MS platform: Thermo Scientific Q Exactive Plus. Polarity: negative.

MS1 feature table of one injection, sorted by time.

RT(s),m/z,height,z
959,196.036,1.5e5,1
962,106.041,9.4e5,1
962,124.002,1.7e5,-
964,327.291,6.0e5,1
964,425.364,3.7e5,1
964,116.928,2.7e5,-
964,591.463,9.5e4,1
964,593.479,4.9e5,1
964,525.326,4.6e5,1
964,353.306,3.0e5,1
964,113.926,1.7e5,-
965,403.285,5.8e5,1
965,283.264,3.7e5,1
965,575.469,2.9e5,1
965,383.190,2.7e5,1
965,339.200,2.0e5,1
965,265.148,1.4e5,1
965,467.278,1.3e5,1
966,131.036,1.5e5,1
966,90.010,1.5e5,-
966,101.934,3.6e5,1
966,99.926,2.5e5,1
966,98.939,1.4e5,-
967,116.921,4.5e5,1
967,145.924,2.4e5,1
967,231.932,2.0e5,-
967,113.926,2.0e5,-
967,117.919,1.1e5,-
967,142.929,1.0e5,-
968,169.025,4.3e5,-
970,106.041,6.6e5,-
970,116.928,2.1e5,-
971,379.322,1.3e5,1
973,169.026,4.8e5,-
973,144.923,9.8e5,-
975,101.934,1.2e5,-
975,144.923,9.8e5,-
978,593.406,1.0e5,1
978,90.010,1.2e5,-
979,485.283,2.5e5,1
979,131.036,1.8e5,1
979,145.052,1.5e5,1
979,116.025,1.2e5,-
979,130.041,1.1e5,1
980,169.026,4.2e5,-
987,90.010,1.6e5,-
987,131.036,1.5e5,-
987,145.052,1.4e5,-
987,107.036,9.4e4,-
987,124.002,2.1e5,-
990,144.923,8.9e5,-
990,101.934,1.1e5,-
990,145.052,1.1e5,-
990,131.036,9.6e4,-
991,100.934,1.0e6,-
991,101.934,1.3e5,-
992,106.041,6.2e5,-
994,169.026,4.6e5,-
994,116.921,2.2e5,-
994,113.926,9.6e4,-
995,144.923,9.6e5,-
995,90.010,2.1e5,-
995,131.036,1.8e5,-
995,145.052,1.5e5,1
995,130.041,1.0e5,-
997,443.248,2.2e5,1
997,90.010,1.4e5,-
997,489.253,1.2e5,1
998,196.037,2.2e5,1
999,169.026,4.1e5,-
1001,169.026,3.8e5,-
1002,144.923,9.5e5,-
1003,819.550,9.6e4,1
1004,144.923,1.0e6,-
1004,145.052,1.4e5,-
1004,90.010,1.2e5,-
1006,387.291,1.8e5,1
1006,113.926,1.0e5,-
1007,607.422,2.2e5,1
1007,131.036,1.4e5,-
1007,646.433,1.3e5,1
1007,145.052,1.2e5,-
1011,555.442,2.8e5,1
1011,467.411,5.3e5,1
1011,575.468,1.9e5,1
1014,106.041,1.0e6,-
1015,113.926,1.1e5,-
1017,101.934,1.6e5,-
1018,797.577,2.7e5,1
1018,758.565,2.1e5,1
1022,84.009,8.8e5,-
1024,84.009,9.2e5,-
1024,124.002,5.6e5,1
1024,84.991,2.7e5,-
1024,191.008,2.7e5,1
1025,106.041,6.8e5,-
1026,84.009,8.7e5,-
1026,355.322,4.3e5,1
1026,382.341,2.2e5,1
1027,106.041,6.5e5,-
1028,381.338,8.6e5,-
1028,466.354,1.6e5,-
1028,101.934,1.7e5,-
1030,169.026,3.6e5,-
1030,196.037,1.6e5,1
1031,101.934,2.4e5,-
1031,113.926,1.4e5,-
1032,116.921,3.5e5,-
1032,106.041,7.8e5,-
1032,557.458,6.0e5,1
1032,99.926,2.8e5,1
1032,84.991,2.5e5,1
1032,411.221,2.0e5,1
1032,653.548,1.0e5,1
1034,101.934,2.1e5,-
1035,116.921,3.5e5,-
1036,113.926,1.5e5,-
1038,621.438,6.5e5,1
1039,84.009,5.2e5,-
1040,90.010,2.1e5,-
1041,131.036,1.5e5,-
1041,113.926,1.3e5,-
1041,145.052,9.5e4,-
1041,84.009,6.6e5,-
1042,101.934,1.7e5,-
1043,660.449,3.4e5,1
1043,485.273,1.3e5,1
1043,719.631,1.0e5,1
1044,467.411,1.8e5,1
1044,575.469,1.4e5,1
1045,84.009,3.0e5,-
1046,760.581,1.7e5,1
1047,799.593,2.6e5,1
1048,101.934,1.4e5,-
1048,124.002,9.9e5,1
1048,653.548,4.5e5,1
1048,84.991,3.9e5,-
1049,106.041,7.7e5,1
1049,84.009,3.9e5,-
1049,614.537,1.1e5,1
1049,131.036,1.0e5,1
1050,631.527,9.8e4,1
1050,84.009,4.6e5,-
1051,84.991,3.2e5,-
1051,116.921,2.8e5,-
1051,90.010,1.1e5,-
1051,642.474,1.7e5,1
1052,765.590,4.0e5,1
1052,850.634,1.4e5,1
1053,106.041,2.0e5,-
1054,113.926,1.3e5,-
1056,84.991,4.4e5,-
1056,106.041,1.0e6,-
1056,113.926,1.5e5,-
1059,84.009,1.0e6,-
1059,169.026,3.3e5,-
1060,139.945,1.3e5,1
1062,90.010,1.1e5,-
1062,113.926,1.5e5,-
1063,84.991,4.0e5,-
1063,101.934,2.3e5,-
1064,84.009,1.0e6,-
1064,90.010,1.7e5,-
1064,131.036,1.7e5,-
1064,145.052,1.4e5,-
1064,116.921,3.6e5,-
1065,84.009,1.0e6,-
1066,131.036,1.6e5,-
1066,116.025,1.1e5,-
1067,84.991,5.5e5,-
1067,139.945,1.5e5,-
1067,467.411,1.0e5,1
1068,90.010,1.0e5,-
1068,131.036,9.7e4,-
1070,113.926,1.5e5,-
1071,369.338,2.5e5,1
1071,196.037,1.9e5,1
1071,579.440,1.6e5,1
1071,169.026,3.5e5,1
1072,90.010,1.7e5,-
1072,131.036,1.0e5,-
1074,116.921,4.0e5,-
1075,799.593,1.2e5,1
1077,151.997,1.8e5,-
1077,84.991,5.4e5,-
1078,84.009,1.0e6,-
1078,131.036,9.4e4,-
1080,142.968,1.3e5,-
1080,191.008,4.7e5,1
1080,298.006,2.7e5,1
1080,258.995,1.7e5,1
1080,365.993,1.5e5,1
1080,405.004,1.1e5,1
1081,84.991,8.7e5,-
1081,326.983,2.7e5,1
1081,173.979,2.4e5,-
1081,394.970,1.8e5,1
1081,129.976,1.2e5,-
1081,80.012,1.1e5,-
1081,462.958,9.7e4,-
